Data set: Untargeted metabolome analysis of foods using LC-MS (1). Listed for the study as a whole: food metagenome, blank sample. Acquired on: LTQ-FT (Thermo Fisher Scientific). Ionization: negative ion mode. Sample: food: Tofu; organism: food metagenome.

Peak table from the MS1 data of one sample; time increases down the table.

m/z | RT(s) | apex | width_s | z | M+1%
789.206 | 695 | 6.6e4 | 26 | - | -
821.286 | 695 | 6.0e4 | 9 | 1 | 34
539.124 | 695 | 5.3e4 | 22 | - | -
671.253 | 695 | 5.0e4 | 7 | - | -
1182.338 | 695 | 3.8e4 | 7 | - | -
460.374 | 695 | 3.6e4 | 13 | - | -
657.237 | 695 | 3.1e4 | 7 | - | -
502.226 | 695 | 2.9e4 | 11 | - | -
810.329 | 695 | 2.8e4 | 7 | - | -
480.495 | 695 | 2.7e4 | 51 | - | -
841.134 | 695 | 2.7e4 | 54 | - | -
1110.280 | 695 | 2.4e4 | 13 | - | -
539.163 | 695 | 2.2e4 | 14 | - | -
544.143 | 695 | 2.1e4 | 11 | - | -
1094.266 | 695 | 1.9e4 | 15 | - | -
368.303 | 695 | 1.7e4 | 62 | - | -
690.555 | 696 | 7.8e4 | 23 | - | -
1161.410 | 696 | 7.2e4 | 9 | 1 | 60
1159.413 | 696 | 6.5e4 | 11 | 1 | 56
669.255 | 696 | 5.2e4 | 9 | - | -
424.960 | 696 | 3.8e4 | 15 | - | -
534.173 | 696 | 3.0e4 | 13 | - | -
1104.867 | 696 | 3.0e4 | 7 | - | -
1036.347 | 696 | 2.8e4 | 7 | - | -
1043.250 | 696 | 2.7e4 | 14 | 1 | 39
394.598 | 696 | 2.7e4 | 21 | - | -
391.094 | 696 | 2.3e4 | 9 | - | -
592.092 | 696 | 1.8e4 | 11 | - | -
1096.265 | 696 | 1.8e4 | 15 | - | -
789.293 | 696 | 1.6e4 | 7 | - | -
379.100 | 696 | 1.6e4 | 25 | - | -
680.228 | 698 | 6.9e4 | 15 | 1 | 28
1034.350 | 698 | 4.1e4 | 11 | - | -
1011.373 | 698 | 3.6e4 | 5 | - | -
740.216 | 698 | 3.6e4 | 16 | - | -
920.732 | 698 | 3.1e4 | 17 | - | -
888.308 | 698 | 2.6e4 | 9 | - | -
935.320 | 698 | 2.4e4 | 7 | - | -
1013.372 | 698 | 2.3e4 | 7 | - | -
1027.387 | 698 | 2.0e4 | 7 | - | -
1025.390 | 698 | 1.9e4 | 7 | - | -
953.232 | 698 | 1.8e4 | 7 | - | -
520.157 | 698 | 1.8e4 | 13 | - | -
733.194 | 698 | 1.6e4 | 17 | - | -
872.296 | 700 | 8.5e4 | 13 | 1 | 29
648.205 | 700 | 5.3e4 | 11 | - | -
886.312 | 700 | 5.2e4 | 11 | - | -
355.125 | 700 | 4.0e4 | 15 | - | -
552.443 | 700 | 4.0e4 | 13 | - | -
971.203 | 700 | 2.8e4 | 17 | - | -
812.270 | 700 | 2.4e4 | 11 | - | -
401.131 | 700 | 2.4e4 | 13 | - | -
349.091 | 700 | 2.1e4 | 13 | - | -
1154.391 | 700 | 1.8e4 | 11 | - | -
380.086 | 702 | 9.3e4 | 11 | 1 | 31
465.035 | 702 | 6.4e4 | 13 | - | -
195.051 | 702 | 6.3e4 | 7 | - | -
969.207 | 702 | 4.9e4 | 18 | - | -
467.032 | 702 | 4.6e4 | 11 | - | -
821.167 | 702 | 4.6e4 | 9 | - | -
1105.311 | 702 | 3.8e4 | 19 | 1 | 48
789.183 | 702 | 3.8e4 | 9 | - | -
823.164 | 702 | 2.9e4 | 8 | - | -
733.199 | 702 | 2.9e4 | 10 | - | -
221.067 | 702 | 1.5e4 | 9 | - | -
807.152 | 704 | 9.3e4 | 10 | - | -
453.102 | 704 | 7.5e4 | 10 | - | -
809.148 | 704 | 6.2e4 | 10 | - | -
341.109 | 704 | 5.7e4 | 6 | - | -
690.539 | 704 | 5.4e4 | 10 | - | -
613.815 | 704 | 5.0e4 | 10 | - | -
518.174 | 704 | 4.3e4 | 17 | - | -
552.434 | 704 | 3.6e4 | 19 | - | -
795.220 | 704 | 3.3e4 | 12 | - | -
424.952 | 704 | 3.0e4 | 17 | - | -
636.188 | 704 | 1.6e4 | 10 | - | -
955.191 | 706 | 9.7e4 | 12 | 1 | 36
943.258 | 706 | 7.2e4 | 10 | 1 | 24
634.190 | 706 | 5.6e4 | 14 | - | -
939.216 | 706 | 3.1e4 | 8 | - | -
791.178 | 706 | 2.1e4 | 8 | - | -
455.013 | 706 | 1.7e4 | 8 | - | -
1385.434 | 706 | 1.6e4 | 15 | - | -
797.131 | 708 | 5.5e4 | 8 | - | -
1075.338 | 708 | 4.7e4 | 8 | - | -
976.310 | 708 | 3.3e4 | 10 | - | -
435.045 | 708 | 3.1e4 | 10 | - | -
725.239 | 708 | 2.3e4 | 12 | - | -
879.288 | 710 | 4.2e4 | 10 | 1 | 40
587.161 | 710 | 2.4e4 | 27 | - | -
215.033 | 710 | 2.3e4 | 12 | - | -
368.304 | 710 | 1.9e4 | 14 | - | -
957.137 | 710 | 1.7e4 | 31 | - | -
377.078 | 712 | 6.5e4 | 21 | - | -
721.166 | 712 | 6.0e4 | 19 | 1 | 36
719.249 | 712 | 6.0e4 | 20 | 1 | 26
535.153 | 712 | 4.2e4 | 29 | - | -
719.267 | 712 | 3.9e4 | 22 | - | -
378.085 | 712 | 3.7e4 | 24 | - | -
719.147 | 712 | 3.2e4 | 22 | 1 | 56
394.621 | 712 | 3.2e4 | 20 | - | -
460.392 | 712 | 2.6e4 | 12 | - | -
144.045 | 712 | 2.5e4 | 22 | - | -
377.098 | 712 | 2.4e4 | 24 | - | -
953.726 | 712 | 1.6e4 | 27 | - | -
382.091 | 712 | 1.6e4 | 22 | - | -
143.843 | 714 | 8.1e4 | 12 | - | -
1405.445 | 714 | 6.8e4 | 20 | - | -
720.178 | 714 | 6.5e4 | 23 | - | -
613.833 | 714 | 5.6e4 | 17 | - | -
394.611 | 714 | 3.8e4 | 14 | - | -
1063.278 | 714 | 3.5e4 | 22 | 1 | 45
460.378 | 714 | 2.9e4 | 21 | - | -
717.189 | 714 | 2.6e4 | 22 | 1 | 41
715.387 | 714 | 2.2e4 | 22 | - | -
502.229 | 714 | 2.2e4 | 14 | - | -
714.441 | 714 | 1.6e4 | 20 | - | -
963.543 | 714 | 1.6e4 | 18 | - | -
209.031 | 716 | 9.8e4 | 24 | - | -
377.075 | 716 | 7.2e4 | 22 | - | -
719.242 | 716 | 4.9e4 | 22 | 1 | 25
1381.130 | 716 | 4.5e4 | 22 | - | -
394.614 | 716 | 4.3e4 | 22 | - | -
424.967 | 716 | 4.0e4 | 28 | - | -
424.986 | 716 | 3.4e4 | 8 | - | -
719.274 | 716 | 3.0e4 | 22 | 1 | 30
394.629 | 716 | 3.0e4 | 22 | - | -
552.479 | 716 | 3.0e4 | 22 | - | -
377.072 | 716 | 2.9e4 | 20 | - | -
1104.913 | 716 | 2.8e4 | 27 | - | -
1063.259 | 716 | 2.6e4 | 20 | - | -
719.293 | 716 | 2.5e4 | 22 | - | -
377.100 | 716 | 2.4e4 | 22 | - | -
723.056 | 716 | 2.2e4 | 22 | - | -
719.123 | 716 | 2.1e4 | 22 | - | -
1061.362 | 716 | 1.7e4 | 20 | - | -
377.106 | 716 | 1.6e4 | 22 | - | -
613.842 | 718 | 7.6e4 | 39 | - | -
789.220 | 718 | 5.4e4 | 19 | - | -
719.129 | 718 | 2.1e4 | 23 | 1 | 49
377.069 | 718 | 2.0e4 | 22 | - | -
379.073 | 718 | 2.0e4 | 26 | - | -
377.104 | 718 | 1.7e4 | 24 | - | -
719.171 | 719 | 1.0e5 | 27 | - | -
144.244 | 719 | 3.2e4 | 22 | - | -
424.973 | 719 | 3.2e4 | 15 | - | -
1406.450 | 719 | 3.0e4 | 14 | - | -
719.286 | 719 | 2.3e4 | 23 | 1 | 39
720.243 | 719 | 2.3e4 | 22 | - | -
724.025 | 719 | 1.9e4 | 22 | - | -
719.336 | 719 | 1.9e4 | 22 | - | -
653.287 | 719 | 1.6e4 | 17 | - | -
721.171 | 721 | 6.6e4 | 24 | 1 | 24
394.623 | 721 | 4.5e4 | 19 | - | -
1062.281 | 721 | 4.4e4 | 22 | - | -
424.980 | 721 | 4.2e4 | 20 | - | -
1066.330 | 721 | 3.8e4 | 22 | - | -
460.396 | 721 | 3.3e4 | 14 | - | -
502.246 | 721 | 2.7e4 | 20 | - | -
215.033 | 721 | 2.6e4 | 19 | - | -
503.949 | 721 | 2.5e4 | 18 | - | -
537.158 | 721 | 2.4e4 | 10 | - | -
429.998 | 721 | 2.4e4 | 23 | - | -
1025.347 | 721 | 2.0e4 | 11 | - | -
501.952 | 721 | 2.0e4 | 20 | - | -
667.303 | 721 | 1.8e4 | 17 | - | -
639.201 | 723 | 3.8e4 | 18 | - | -
460.383 | 723 | 3.2e4 | 31 | - | -
467.972 | 723 | 2.2e4 | 22 | - | -
465.975 | 723 | 2.2e4 | 24 | - | -
343.114 | 723 | 2.2e4 | 18 | - | -
661.199 | 723 | 2.2e4 | 14 | - | -
1130.368 | 723 | 2.1e4 | 18 | - | -
921.298 | 723 | 1.7e4 | 10 | - | -
732.211 | 725 | 6.5e4 | 17 | 2 | 48
690.598 | 725 | 3.1e4 | 22 | - | -
613.864 | 725 | 3.0e4 | 19 | - | -
1075.834 | 725 | 2.6e4 | 12 | - | -
903.272 | 727 | 8.8e4 | 14 | 1 | 33
690.585 | 727 | 8.0e4 | 22 | - | -
1074.331 | 727 | 7.8e4 | 14 | 2 | 110
613.854 | 727 | 7.7e4 | 23 | - | -
782.209 | 727 | 7.0e4 | 16 | - | -
1123.323 | 727 | 6.6e4 | 14 | 1 | 37
606.190 | 727 | 6.4e4 | 10 | 1 | 30
789.237 | 727 | 6.2e4 | 22 | - | -
552.470 | 727 | 5.2e4 | 23 | - | -
903.773 | 727 | 4.7e4 | 16 | 2 | 63
1245.393 | 727 | 3.0e4 | 16 | 2 | 140
1121.277 | 727 | 1.8e4 | 12 | - | -
565.164 | 729 | 9.0e4 | 12 | - | -
451.019 | 729 | 8.1e4 | 16 | 1 | 15
1178.403 | 729 | 7.8e4 | 10 | 1 | 49
797.130 | 729 | 4.6e4 | 12 | - | -
1119.282 | 729 | 2.9e4 | 10 | - | -
424.974 | 729 | 2.7e4 | 22 | - | -
267.073 | 729 | 2.3e4 | 14 | - | -
765.151 | 729 | 2.2e4 | 10 | - | -
951.308 | 729 | 1.9e4 | 10 | - | -
858.281 | 729 | 1.6e4 | 12 | - | -
